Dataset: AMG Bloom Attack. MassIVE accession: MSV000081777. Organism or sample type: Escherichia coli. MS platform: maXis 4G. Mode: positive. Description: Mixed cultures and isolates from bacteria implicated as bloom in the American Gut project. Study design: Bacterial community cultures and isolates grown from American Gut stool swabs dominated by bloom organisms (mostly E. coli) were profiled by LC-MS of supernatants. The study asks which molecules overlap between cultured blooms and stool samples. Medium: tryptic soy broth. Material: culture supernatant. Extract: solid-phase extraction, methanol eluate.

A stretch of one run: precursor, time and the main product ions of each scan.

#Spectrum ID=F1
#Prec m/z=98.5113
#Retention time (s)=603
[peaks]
  77.9982 (9%)
  87.0029 (86%)
  88.0027 (9%)
  88.0229 (3%)
  95.0106 (5%)
  96.0082 (100%)
  97.0094 (17%)
//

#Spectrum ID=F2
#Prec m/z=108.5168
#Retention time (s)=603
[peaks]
  77.9981 (8%)
  86.0047 (8%)
  87.0036 (100%)
  95.0102 (8%)
  96.0087 (90%)
  98.0129 (4%)
  99.9473 (3%)
  105.0126 (5%)
//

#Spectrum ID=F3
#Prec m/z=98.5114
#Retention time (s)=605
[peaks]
  77.9983 (6%)
  82.9967 (2%)
  86.0075 (3%)
  87.0033 (99%)
  88.0032 (3%)
  90.9475 (3%)
  95.0104 (4%)
  96.0085 (100%)
  97.0082 (4%)
//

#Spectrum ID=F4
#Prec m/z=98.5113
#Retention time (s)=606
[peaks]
  77.9983 (7%)
  86.0059 (3%)
  87.0033 (98%)
  90.9481 (3%)
  95.0111 (4%)
  96.0083 (100%)
  97.0091 (5%)
//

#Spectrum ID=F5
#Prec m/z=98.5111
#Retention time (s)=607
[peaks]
  77.9977 (5%)
  86.0052 (4%)
  87.0028 (100%)
  90.9456 (3%)
  95.0095 (6%)
  96.0082 (90%)
  97.0091 (6%)
//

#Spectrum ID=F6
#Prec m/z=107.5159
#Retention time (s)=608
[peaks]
  76.9963 (8%)
  82.9943 (7%)
  86.0047 (94%)
  87.0032 (16%)
  89.9378 (6%)
  93.0183 (16%)
  95.0098 (100%)
  98.0138 (9%)
  98.9461 (7%)
  99.0349 (11%)
//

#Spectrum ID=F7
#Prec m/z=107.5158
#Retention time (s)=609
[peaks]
  77.0113 (8%)
  77.9966 (10%)
  84.0194 (12%)
  85.0050 (7%)
  86.0049 (100%)
  87.0021 (20%)
  88.0086 (9%)
  93.0177 (7%)
  95.0094 (70%)
  96.0080 (16%)
//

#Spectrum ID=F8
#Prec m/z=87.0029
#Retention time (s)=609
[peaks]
  86.0044 (100%)
  86.0564 (17%)
  86.0976 (12%)
  87.0034 (76%)
//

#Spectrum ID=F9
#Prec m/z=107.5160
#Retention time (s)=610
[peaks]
  84.0144 (14%)
  86.0044 (100%)
  87.0052 (45%)
  87.9995 (7%)
  88.9286 (17%)
  93.0168 (20%)
  95.0104 (78%)
  96.0090 (69%)
  99.0098 (10%)
  104.0175 (14%)
//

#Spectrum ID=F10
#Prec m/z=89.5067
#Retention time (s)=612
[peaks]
  77.9956 (5%)
  86.0051 (3%)
  87.0032 (100%)
  87.0899 (2%)
//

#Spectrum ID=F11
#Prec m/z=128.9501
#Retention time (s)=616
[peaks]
  110.0592 (8%)
  118.9335 (5%)
  123.9425 (15%)
  128.9485 (100%)
//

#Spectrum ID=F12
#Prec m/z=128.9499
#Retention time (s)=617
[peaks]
  87.9435 (10%)
  88.9840 (12%)
  89.9371 (10%)
  99.9439 (12%)
  106.0145 (13%)
  110.0614 (14%)
  114.9528 (12%)
  115.9795 (12%)
  126.9683 (13%)
  128.9481 (100%)
//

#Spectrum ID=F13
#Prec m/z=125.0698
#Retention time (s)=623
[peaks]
  84.9581 (46%)
  94.0363 (7%)
  102.9706 (5%)
  106.9428 (7%)
  109.0278 (17%)
  113.9466 (9%)
  117.9324 (4%)
  120.9788 (6%)
  125.0692 (100%)
//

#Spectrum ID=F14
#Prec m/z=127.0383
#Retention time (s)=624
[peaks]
  80.9943 (6%)
  84.9598 (51%)
  88.9691 (3%)
  97.0261 (6%)
  97.0394 (8%)
  102.9690 (6%)
  108.0427 (8%)
  109.0311 (26%)
  116.9405 (9%)
  127.0363 (100%)
//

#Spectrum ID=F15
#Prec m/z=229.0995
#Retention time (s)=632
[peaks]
  90.9485 (25%)
  118.9405 (27%)
  128.9502 (59%)
  145.9290 (40%)
  146.9602 (34%)
  163.9388 (76%)
  181.0939 (28%)
  181.9484 (65%)
  186.9566 (100%)
  204.9633 (85%)
//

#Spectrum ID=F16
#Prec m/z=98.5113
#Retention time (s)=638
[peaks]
  82.9948 (6%)
  86.0048 (3%)
  87.0033 (100%)
  95.9868 (6%)
  96.0078 (57%)
  97.0060 (5%)
//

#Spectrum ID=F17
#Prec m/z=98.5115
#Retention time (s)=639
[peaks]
  77.9916 (17%)
  87.0034 (77%)
  88.0022 (10%)
  88.0237 (6%)
  90.9454 (12%)
  96.0085 (100%)
//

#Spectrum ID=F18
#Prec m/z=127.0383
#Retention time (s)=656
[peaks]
  84.0450 (7%)
  84.9582 (38%)
  93.0187 (14%)
  95.9494 (7%)
  98.9957 (10%)
  100.0695 (12%)
  102.9640 (21%)
  109.0262 (35%)
  114.0420 (9%)
  127.0371 (100%)
//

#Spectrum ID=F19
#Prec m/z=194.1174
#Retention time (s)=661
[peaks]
  93.0319 (11%)
  116.9804 (12%)
  131.9730 (11%)
  135.0400 (21%)
  149.1048 (14%)
  154.0682 (11%)
  159.0446 (23%)
  173.0781 (13%)
  177.1007 (12%)
  194.1145 (100%)
//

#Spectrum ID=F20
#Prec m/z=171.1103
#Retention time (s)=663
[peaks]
  84.9593 (16%)
  90.8978 (12%)
  128.9460 (18%)
  130.9624 (29%)
  141.9790 (14%)
  148.9760 (34%)
  152.0588 (14%)
  159.0786 (16%)
  160.0222 (15%)
  171.1131 (100%)
//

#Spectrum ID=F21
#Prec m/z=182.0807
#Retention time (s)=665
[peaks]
  118.9428 (23%)
  121.0784 (17%)
  130.9587 (20%)
  141.9576 (22%)
  149.9614 (16%)
  153.1321 (42%)
  155.1167 (48%)
  159.9688 (100%)
  164.0732 (23%)
  168.8027 (19%)
//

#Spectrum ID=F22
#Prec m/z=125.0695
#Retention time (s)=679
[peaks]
  79.0524 (3%)
  84.9581 (2%)
  97.0731 (15%)
  109.0265 (8%)
  116.9695 (4%)
  120.9798 (3%)
  125.0701 (100%)
//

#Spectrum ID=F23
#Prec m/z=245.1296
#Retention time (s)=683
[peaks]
  120.0802 (29%)
  123.9958 (10%)
  135.0376 (9%)
  154.0709 (20%)
  158.9075 (9%)
  202.2166 (8%)
  224.7460 (12%)
  226.1813 (13%)
  226.2138 (11%)
  245.1307 (100%)
//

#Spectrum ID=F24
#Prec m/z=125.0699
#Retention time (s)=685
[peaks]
  84.9611 (5%)
  86.0590 (6%)
  90.9440 (7%)
  108.0422 (28%)
  125.0690 (100%)
//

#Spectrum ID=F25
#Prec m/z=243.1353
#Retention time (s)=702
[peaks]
  88.0362 (11%)
  120.0793 (52%)
  121.0868 (13%)
  122.0540 (10%)
  154.0710 (22%)
  181.1042 (17%)
  197.1888 (16%)
  202.0805 (11%)
  232.0719 (12%)
  243.1341 (100%)
//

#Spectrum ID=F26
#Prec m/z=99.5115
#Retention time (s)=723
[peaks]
  88.0029 (58%)
  89.0035 (7%)
  91.0088 (11%)
  97.0081 (100%)
  98.0039 (61%)
//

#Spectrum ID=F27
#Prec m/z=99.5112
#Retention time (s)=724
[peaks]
  78.9977 (7%)
  84.0448 (7%)
  87.9992 (6%)
  97.0064 (100%)
//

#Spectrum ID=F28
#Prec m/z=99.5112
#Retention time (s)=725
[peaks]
  88.0028 (25%)
  89.0005 (8%)
  96.0111 (7%)
  97.0078 (100%)
  97.9974 (7%)
//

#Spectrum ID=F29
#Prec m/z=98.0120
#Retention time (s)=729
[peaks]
  79.0185 (31%)
  87.0048 (100%)
  88.0015 (45%)
  96.0053 (21%)
//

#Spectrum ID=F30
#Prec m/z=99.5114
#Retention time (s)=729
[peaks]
  78.9984 (9%)
  79.0128 (10%)
  87.0034 (34%)
  88.0030 (37%)
  96.0090 (14%)
  97.0082 (100%)
  98.0039 (11%)
//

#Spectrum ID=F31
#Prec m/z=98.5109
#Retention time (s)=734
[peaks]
  77.9955 (7%)
  79.0143 (12%)
  86.9535 (8%)
  87.0025 (100%)
  87.0997 (4%)
  88.0215 (16%)
  96.0086 (84%)
  97.0086 (22%)
//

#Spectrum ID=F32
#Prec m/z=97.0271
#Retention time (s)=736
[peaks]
  87.0018 (100%)
  87.0644 (25%)
  90.9488 (32%)
//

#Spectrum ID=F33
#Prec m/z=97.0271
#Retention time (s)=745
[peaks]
  87.0028 (100%)
  95.0100 (8%)
  97.0270 (27%)
//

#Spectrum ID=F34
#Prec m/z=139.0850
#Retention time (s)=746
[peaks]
  84.9598 (4%)
  108.0652 (5%)
  109.0757 (11%)
  110.0824 (5%)
  119.0269 (5%)
  121.0489 (3%)
  121.0726 (35%)
  122.0791 (4%)
  136.0509 (6%)
  139.0858 (100%)
//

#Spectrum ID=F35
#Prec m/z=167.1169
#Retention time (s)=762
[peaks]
  84.9598 (100%)
  102.9693 (13%)
  125.9849 (29%)
  127.0463 (14%)
  136.1095 (14%)
  139.1254 (17%)
  145.0600 (16%)
  149.0275 (14%)
  161.0693 (21%)
  167.1144 (63%)
//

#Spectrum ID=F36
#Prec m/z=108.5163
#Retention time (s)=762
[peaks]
  87.0036 (100%)
  91.0227 (13%)
  96.0050 (56%)
  97.0081 (15%)
  105.0121 (14%)
//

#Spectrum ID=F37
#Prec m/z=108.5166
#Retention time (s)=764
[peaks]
  87.0041 (91%)
  96.0069 (100%)
  96.0484 (12%)
//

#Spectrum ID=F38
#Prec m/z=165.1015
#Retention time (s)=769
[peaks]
  84.9577 (36%)
  102.9686 (17%)
  121.0769 (12%)
  125.9841 (14%)
  135.0948 (13%)
  137.1087 (14%)
  139.1236 (28%)
  143.9970 (11%)
  149.0742 (13%)
  165.1041 (100%)
//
